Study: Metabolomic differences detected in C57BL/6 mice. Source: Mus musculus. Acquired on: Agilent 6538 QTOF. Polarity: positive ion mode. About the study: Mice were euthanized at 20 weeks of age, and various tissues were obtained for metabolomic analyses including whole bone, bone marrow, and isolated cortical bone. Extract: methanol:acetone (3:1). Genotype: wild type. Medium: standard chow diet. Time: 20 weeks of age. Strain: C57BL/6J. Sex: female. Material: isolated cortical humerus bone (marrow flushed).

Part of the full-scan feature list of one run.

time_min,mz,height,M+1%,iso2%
1.01,281.133,3.1e4,15,-
1.01,445.307,3.0e4,-,-
1.01,135.077,2.8e4,-,-
1.01,559.378,2.8e4,-,-
1.01,432.238,2.7e4,-,-
1.01,401.281,2.6e4,-,-
1.01,515.353,2.4e4,-,-
1.01,387.188,2.4e4,-,-
1.01,791.427,2.3e4,-,-
1.01,357.255,2.1e4,-,-
1.01,684.394,2.0e4,-,-
1.01,531.376,2.0e4,-,-
1.01,471.326,1.9e4,-,-
1.01,139.109,1.8e4,-,-
1.01,377.220,1.6e4,-,-
1.01,443.327,1.5e4,-,-
1.01,807.416,1.4e4,-,-
1.01,556.437,1.3e4,-,-
1.01,427.299,1.3e4,-,-
1.01,459.479,1.2e4,-,-
1.01,813.405,1.1e4,43,-
1.01,424.357,1.0e4,-,-
1.01,421.225,9.9e3,-,-
1.01,618.412,9.7e3,-,-
1.01,132.075,9.3e3,-,-
1.01,662.437,9.3e3,-,-
1.01,829.403,9.2e3,43,-
1.01,706.460,9.2e3,-,-
1.01,447.283,8.7e3,-,-
1.01,590.420,8.6e3,-,-
1.01,426.351,8.5e3,-,-
1.01,496.416,7.9e3,-,-
1.01,397.195,7.1e3,-,-
1.03,625.385,3.5e6,32,7
1.03,245.133,3.4e6,10,2
1.03,620.428,8.9e5,34,8
1.03,648.459,6.7e5,37,-
1.03,641.358,3.4e5,34,14
1.03,230.245,2.1e5,14,2
1.03,312.230,1.1e5,23,4
